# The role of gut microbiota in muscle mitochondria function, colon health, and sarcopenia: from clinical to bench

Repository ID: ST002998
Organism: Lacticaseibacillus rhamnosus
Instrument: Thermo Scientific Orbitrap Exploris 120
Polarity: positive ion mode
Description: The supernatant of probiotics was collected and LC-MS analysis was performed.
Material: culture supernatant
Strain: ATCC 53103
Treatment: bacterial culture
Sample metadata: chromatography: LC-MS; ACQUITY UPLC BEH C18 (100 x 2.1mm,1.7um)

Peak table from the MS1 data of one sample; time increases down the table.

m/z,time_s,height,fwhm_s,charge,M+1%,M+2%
738.8,114,1.4e6,9,-,-,-
738.5,114,1.4e6,9,-,-,-
264.1,114,1.0e6,5,-,-,-
823.6,114,9.9e5,5,-,-,-
1134.7,114,9.1e5,6,1,54,-
761.8,114,6.9e5,9,-,-,-
845.1,114,6.1e5,9,-,-,-
281.1,114,5.8e5,4,-,-,-
88.1,115,5.4e6,3,-,-,-
532.3,115,3.1e6,12,-,-,-
504.8,115,1.6e6,7,-,-,-
656.1,115,1.2e6,17,-,-,-
753.1,115,1.1e6,4,-,-,-
430.3,115,9.2e5,21,-,-,-
834.6,115,8.2e5,7,-,-,-
163.1,115,6.8e5,5,-,-,-
286.1,115,6.4e5,7,-,-,-
250.1,115,6.3e5,4,-,-,-
599.9,115,5.9e5,9,-,-,-
834.3,115,5.5e5,8,-,-,-
935.5,115,5.3e5,13,-,-,-
298.1,115,7.9e6,6,-,-,-
777.2,115,4.1e6,12,1,45,-
320.1,115,3.6e6,5,-,-,-
330.2,115,1.8e6,5,1,20,-
336.1,115,1.3e6,5,-,-,-
532.8,115,1.2e6,13,-,-,-
821.2,115,1.1e6,3,-,-,-
184.1,115,1.0e6,5,-,-,-
599.4,115,9.9e5,11,-,-,-
753.5,115,9.6e5,12,-,-,-
569.4,115,8.8e5,7,-,-,-
834.1,115,6.5e5,4,1,64,-
152.1,116,3.8e6,4,-,-,-
165.1,116,5.6e5,32,-,-,-
186.1,117,7.9e6,7,-,-,-
777.5,117,4.0e6,13,-,-,-
777.8,117,2.8e6,13,-,-,-
452.3,117,2.5e6,16,1,20,-
155.0,117,6.0e5,3,-,-,-
474.3,117,7.9e6,15,1,13,-
474.8,117,3.6e6,13,-,-,-
792.2,117,3.5e6,11,1,16,-
641.4,117,3.4e6,7,1,27,11
169.1,117,3.0e6,4,1,11,-
791.8,117,2.6e6,10,1,51,-
792.5,117,2.5e6,9,-,-,-
641.9,117,2.1e6,7,-,-,-
526.8,117,2.0e6,7,-,-,-
670.8,117,1.8e6,12,-,-,-
208.1,117,8.6e5,3,-,-,-
194.1,117,8.6e5,7,-,-,-
856.6,117,8.0e5,6,-,-,-
807.5,117,7.5e5,11,-,-,-
316.2,117,6.8e5,7,-,-,-
282.1,117,6.7e5,4,-,-,-
776.5,117,6.5e5,5,-,-,-
380.2,117,6.5e5,5,-,-,-
845.6,117,6.4e5,6,-,-,-
609.7,117,5.9e5,9,-,-,-
783.1,117,5.7e5,10,-,-,-
526.3,118,3.5e6,7,1,19,-
227.1,118,1.7e6,5,-,-,-
974.6,118,1.7e6,13,-,-,-
685.4,118,1.6e6,15,-,-,-
670.4,118,1.5e6,17,-,-,-
202.1,118,9.4e5,5,-,-,-
835.9,118,8.7e5,8,-,-,-
997.6,118,8.5e5,20,-,-,-
979.5,118,6.6e5,10,1,62,-
776.8,118,6.1e5,9,-,-,-
631.7,118,6.0e5,10,-,-,-
645.4,118,6.0e5,8,-,-,-
867.6,118,5.3e5,5,-,-,-
856.1,118,5.0e5,4,1,86,-
806.9,119,2.2e6,8,-,-,-
685.8,119,1.8e6,20,-,-,-
807.2,119,1.6e6,5,-,-,-
655.8,119,1.6e6,18,-,-,-
554.8,119,1.4e6,11,-,-,-
836.2,119,1.1e6,9,-,-,-
309.1,119,1.1e6,7,1,34,-
768.2,119,1.1e6,6,-,-,-
850.9,119,8.4e5,8,-,-,-
354.1,119,7.4e5,6,-,-,-
613.4,119,7.4e5,11,-,-,-
738.1,119,7.0e5,12,-,-,-
650.9,119,6.8e5,6,-,-,-
822.2,119,5.7e5,17,-,-,-
672.9,119,5.7e5,7,-,-,-
481.3,119,5.1e5,7,-,-,-
959.1,119,4.9e5,7,-,-,-
225.2,119,1.9e6,5,-,-,-
376.2,119,1.1e6,15,-,-,-
223.0,119,6.4e5,7,-,-,-
981.1,119,5.1e5,4,-,-,-
188.1,120,3.2e6,8,1,12,-
806.5,120,1.6e6,11,-,-,-
663.9,120,1.3e6,6,1,40,-
997.1,120,8.8e5,13,-,-,-
338.2,120,7.9e5,6,-,-,-
621.4,120,6.5e5,5,-,-,-
591.9,120,6.4e5,5,-,-,-
664.4,120,6.0e5,7,-,-,-
548.3,121,3.6e6,7,1,22,-
548.8,121,2.3e6,6,-,-,-
663.4,121,2.1e6,5,1,24,-
821.5,121,1.9e6,6,-,-,-
287.1,121,1.3e6,5,-,-,-
498.8,121,1.1e6,7,-,-,-
674.8,121,9.9e5,5,-,-,-
850.5,121,9.6e5,8,1,41,-
674.4,121,9.4e5,3,1,37,-
752.5,121,8.5e5,11,-,-,-
996.6,121,8.2e5,14,-,-,-
737.8,121,5.5e5,17,-,-,-
1003.2,121,5.4e5,6,-,-,-
808.2,121,5.0e5,8,-,-,-
123.1,121,4.9e6,3,-,-,-
576.4,121,2.3e6,9,-,-,-
700.5,121,1.5e6,19,-,-,-
699.8,121,1.5e6,9,-,-,-
259.1,121,1.5e6,5,-,-,-
715.1,121,1.5e6,11,-,-,-
685.1,121,1.4e6,15,1,40,-
700.1,121,1.3e6,12,-,-,-
767.2,121,1.2e6,10,-,-,-
767.8,121,1.2e6,12,-,-,-
821.2,121,1.1e6,6,-,-,-
635.4,121,9.3e5,10,-,-,-
821.9,121,8.6e5,9,-,-,-
865.6,121,8.6e5,5,1,52,-
836.5,121,8.3e5,10,-,-,-
142.1,121,8.2e5,5,-,-,-
886.5,121,6.4e5,3,-,-,-
204.1,121,6.2e5,5,-,-,-
675.1,121,5.2e5,7,-,-,-
865.2,121,5.1e5,9,1,87,-
525.8,121,5.0e5,9,-,-,-
1002.6,121,5.0e5,4,1,98,-
653.4,121,4.9e5,8,-,-,-
653.7,121,4.8e5,7,-,-,-
308.2,122,7.8e6,3,-,-,-
570.4,122,3.0e6,7,-,-,-
1018.6,122,2.2e6,11,-,-,-
216.1,122,1.9e6,4,-,-,-
714.8,122,1.3e6,13,1,52,-
781.8,122,1.3e6,12,-,-,-
729.5,122,1.2e6,9,1,43,-
437.2,122,1.1e6,6,-,-,-
689.5,122,1.1e6,5,-,-,-
689.8,122,1.0e6,3,-,-,-
525.3,122,9.5e5,8,-,-,-
199.1,122,8.9e5,5,-,-,-
753.1,122,8.1e5,3,-,-,-
393.2,122,8.0e5,7,-,-,-
642.7,122,6.6e5,9,1,43,-
757.8,122,6.2e5,10,-,-,-
865.9,122,5.8e5,4,1,65,-
880.2,122,5.7e5,5,-,-,-
238.1,122,5.3e5,4,-,-,-
742.8,122,5.0e5,5,-,-,-
1023.6,123,7.5e5,8,1,78,-
657.9,123,6.1e5,4,-,-,-
631.4,123,4.9e5,9,-,-,-
181.1,123,4.4e6,3,1,10,-
714.5,123,1.4e6,11,-,-,-
543.3,123,1.2e6,4,-,-,-
704.1,123,1.1e6,4,-,-,-
149.1,123,1.0e6,6,-,-,-
729.8,123,9.9e5,19,-,-,-
752.8,123,9.5e5,13,-,-,-
1099.7,123,7.1e5,3,-,-,-
1067.6,123,6.8e5,9,-,-,-
672.9,123,6.5e5,4,-,-,-
675.7,123,5.6e5,7,-,-,-
635.9,123,5.2e5,13,-,-,-
215.1,124,2.7e6,4,-,-,-
570.9,124,1.7e6,7,-,-,-
730.1,124,9.3e5,16,-,-,-
571.4,124,6.3e5,5,-,-,-
742.5,124,5.2e5,8,-,-,-
542.8,125,2.0e6,7,1,25,-
598.4,125,1.9e6,9,-,-,-
797.2,125,1.7e6,12,-,-,-
718.5,125,1.3e6,5,-,-,-
719.1,125,8.7e5,3,-,-,-
716.9,125,7.6e5,7,-,-,-
739.1,125,7.6e5,5,-,-,-
1121.7,125,6.6e5,3,1,71,-
894.9,125,6.4e5,6,-,-,-
757.1,125,5.1e5,5,-,-,-
283.1,125,2.8e6,4,-,-,-
811.5,125,2.6e6,9,-,-,-
718.8,125,1.4e6,4,-,-,-
547.3,125,1.3e6,5,-,-,-
707.4,125,1.0e6,5,-,-,-
1122.2,125,5.9e5,5,-,-,-
894.5,125,4.8e5,8,-,-,-
261.1,126,4.9e6,4,1,12,-
553.8,126,4.4e6,9,-,-,-
592.4,126,3.3e6,5,1,30,-
768.8,126,3.2e6,4,-,-,-
796.8,126,2.7e6,11,-,-,-
811.2,126,2.7e6,9,-,-,-
237.2,126,2.3e6,3,-,-,-
592.9,126,2.2e6,5,-,-,-
565.3,126,2.1e6,6,-,-,-
782.2,126,2.0e6,9,-,-,-
733.1,126,2.0e6,3,1,26,-
679.4,126,1.8e6,8,-,-,-
754.2,126,1.8e6,4,-,-,-
572.8,126,1.8e6,7,-,-,-
769.2,126,1.7e6,5,-,-,-
796.5,126,1.7e6,13,-,-,-
797.5,126,1.6e6,12,-,-,-
657.4,126,1.6e6,16,-,-,-
551.2,126,1.4e6,5,-,-,-
753.8,126,1.3e6,3,-,-,-
754.5,126,1.3e6,5,-,-,-
729.1,126,1.3e6,13,-,-,-
550.8,126,1.1e6,9,-,-,-
273.1,126,1.1e6,7,-,-,-
573.3,126,1.1e6,6,-,-,-
250.1,126,1.1e6,2,-,-,-
759.2,126,1.1e6,8,-,-,-
743.8,126,1.0e6,9,-,-,-
1019.6,126,1.0e6,14,-,-,-
758.5,126,9.9e5,11,-,-,-
733.5,126,9.2e5,5,-,-,-
787.5,126,8.7e5,7,-,-,-
598.9,126,8.6e5,17,-,-,-
657.9,126,8.3e5,4,-,-,-
707.9,126,7.6e5,4,-,-,-
679.9,126,7.4e5,3,-,-,-
808.4,126,7.0e5,7,-,-,-
851.2,126,6.3e5,10,-,-,-
547.8,126,6.1e5,6,-,-,-
733.8,126,6.0e5,5,-,-,-
771.8,126,5.7e5,9,1,72,-
786.8,126,5.6e5,5,-,-,-
880.2,126,5.4e5,3,-,-,-
156.1,126,5.4e5,3,-,-,-
772.5,126,5.3e5,17,-,-,-
671.4,126,5.3e5,5,-,-,-
768.5,127,2.5e6,5,1,28,-
811.8,127,2.4e6,9,-,-,-
1062.6,127,2.2e6,9,1,56,25
569.9,127,1.0e6,3,-,-,-
819.3,127,7.9e5,3,1,57,-
819.8,127,6.4e5,5,-,-,-
1143.7,127,5.3e5,5,1,114,-
1112.6,127,5.2e5,8,-,-,-
1144.2,127,5.1e5,4,-,-,-
819.0,127,5.0e5,4,-,-,-
129.1,127,5.2e6,5,-,-,-
783.2,127,3.0e6,4,1,45,-
292.1,127,1.2e6,5,-,-,-
744.5,127,1.1e6,17,-,-,-
747.8,127,9.8e5,5,1,41,-
748.5,127,6.5e5,7,-,-,-
772.2,127,5.8e5,8,-,-,-
802.2,127,5.5e5,8,-,-,-
830.2,127,5.3e5,8,-,-,-
926.7,127,5.0e5,5,-,-,-
586.8,128,3.8e6,7,-,-,-
783.8,128,2.3e6,5,-,-,-
614.9,128,1.4e6,6,-,-,-
595.3,128,1.3e6,6,-,-,-
211.1,128,1.3e6,6,-,-,-
569.4,128,1.2e6,7,-,-,-
773.2,128,1.1e6,7,1,56,-
748.2,128,9.9e5,5,-,-,-
787.8,128,8.0e5,11,-,-,-
744.8,128,6.8e5,16,-,-,-
816.8,128,6.6e5,5,-,-,-
510.3,128,5.8e5,3,-,-,-
783.5,129,3.4e6,5,-,-,-
217.1,129,3.2e6,3,-,-,-
397.2,129,3.0e6,4,-,-,-
1106.7,129,2.8e6,11,1,49,-
614.4,129,2.5e6,5,-,-,-
239.1,129,2.4e6,3,-,-,-
594.8,129,2.4e6,6,1,25,-
587.3,129,2.1e6,5,-,-,-
825.9,129,2.1e6,11,-,-,-
564.3,129,1.3e6,3,-,-,-
852.3,129,1.3e6,5,-,-,-
744.1,129,1.1e6,7,-,-,-
863.6,129,1.1e6,5,-,-,-
762.5,129,1.1e6,4,-,-,-
773.5,129,1.0e6,5,-,-,-
758.8,129,1.0e6,8,-,-,-
762.8,129,9.1e5,5,-,-,-
763.2,129,8.5e5,3,-,-,-
787.2,129,8.1e5,8,-,-,-
486.2,129,7.9e5,3,-,-,-
774.8,129,7.3e5,3,-,-,-
702.4,129,6.6e5,8,-,-,-
1111.6,129,6.2e5,7,-,-,-
1165.7,129,6.1e5,7,-,-,-
875.5,129,6.0e5,5,-,-,-
245.1,129,5.8e6,3,1,9,-
308.2,129,5.5e6,4,-,-,-
798.2,129,5.0e6,4,-,-,-
307.0,129,4.5e6,7,-,-,-
575.8,129,4.0e6,9,-,-,-
798.5,129,3.3e6,4,-,-,-
608.8,129,2.8e6,5,-,-,-
609.3,129,1.8e6,5,-,-,-
636.4,129,1.5e6,6,-,-,-
249.1,129,1.4e6,4,-,-,-
617.3,129,1.4e6,6,-,-,-
267.1,129,1.2e6,5,-,-,-
591.4,129,1.2e6,5,-,-,-
782.8,129,1.1e6,14,-,-,-
830.4,129,9.6e5,7,-,-,-
773.8,129,8.6e5,6,-,-,-
797.8,130,4.6e6,4,1,42,-
597.9,130,3.7e6,8,-,-,-
826.2,130,3.7e6,9,-,-,-
841.2,130,3.6e6,9,-,-,-
616.8,130,2.7e6,5,-,-,-
406.2,130,1.4e6,3,-,-,-
774.5,130,8.8e5,6,1,50,-
716.9,130,8.6e5,5,-,-,-
664.4,130,7.7e5,5,-,-,-
863.1,130,6.6e5,6,1,76,-
819.5,130,6.3e5,12,-,-,-
830.8,130,6.0e5,8,-,-,-
506.3,130,6.0e5,5,-,-,-
875.9,130,5.9e5,4,-,-,-
812.9,131,7.7e6,3,1,19,-
812.5,131,7.0e6,4,1,37,-
813.2,131,5.6e6,4,-,-,-
123.1,131,4.0e6,4,-,-,-
121.1,131,1.7e6,3,-,-,-
701.4,131,1.5e6,13,-,-,-
613.4,131,1.5e6,5,-,-,-
885.2,131,1.4e6,3,-,-,-
701.9,131,1.3e6,7,-,-,-
817.2,131,1.1e6,11,-,-,-
817.5,131,1.1e6,5,-,-,-
816.5,131,1.0e6,11,-,-,-
243.1,131,9.7e5,4,-,-,-
789.2,131,9.5e5,8,-,-,-
802.8,131,9.5e5,3,-,-,-
723.9,131,9.4e5,4,-,-,-
679.9,131,8.3e5,6,-,-,-
788.8,131,7.9e5,4,-,-,-
801.3,131,5.4e5,13,-,-,-
827.5,131,7.9e6,5,1,24,-
827.9,131,6.6e6,5,-,-,-
840.9,131,4.4e6,9,-,-,-
826.5,131,4.2e6,8,-,-,-
826.9,131,3.8e6,3,-,-,-
840.5,131,3.5e6,9,1,84,-
812.2,131,2.4e6,9,-,-,-
630.9,131,2.1e6,6,-,-,-
802.5,131,1.4e6,10,-,-,-
636.9,131,1.2e6,5,-,-,-
803.2,131,1.2e6,7,-,-,-
337.2,131,9.8e5,3,-,-,-
639.8,131,6.9e5,6,-,-,-
135.1,132,1.4e6,4,-,-,-
874.3,132,7.0e5,4,-,-,-
295.2,133,8.5e5,4,-,-,-
855.9,133,4.7e6,6,-,-,-
855.5,133,4.5e6,8,-,-,-
870.2,133,4.3e6,7,-,-,-
598.4,133,3.3e6,7,-,-,-
855.2,133,3.3e6,9,-,-,-
856.2,133,3.2e6,4,-,-,-
1150.7,133,2.7e6,8,1,52,-
818.5,133,1.9e6,5,-,-,-
188.1,133,1.6e6,6,-,-,-
831.9,133,1.5e6,6,1,69,-
832.2,133,1.3e6,10,1,68,-
845.9,133,1.1e6,8,1,56,-
874.6,133,9.6e5,7,-,-,-
818.2,133,9.4e5,7,-,-,-
658.4,133,9.1e5,13,-,-,-
232.1,133,9.0e5,10,-,-,-
817.9,133,8.7e5,11,-,-,-
229.1,133,7.8e5,5,-,-,-
346.2,133,7.7e5,9,-,-,-
1194.7,134,1.7e6,8,1,83,-
724.0,134,1.5e6,4,-,-,-
167.1,134,1.1e6,3,-,-,-
230.1,134,1.0e6,3,-,-,-
639.3,134,9.7e5,7,-,-,-
95.2,134,5.2e5,5,-,-,-
869.9,135,3.2e6,9,-,-,-
336.1,135,2.0e6,3,-,-,-
638.8,135,2.0e6,11,-,-,-
153.1,135,1.8e6,5,-,-,-
238.1,135,1.7e6,5,-,-,-
643.4,135,9.5e5,9,-,-,-
884.9,135,5.0e6,5,-,-,-
870.9,135,3.7e6,5,-,-,-
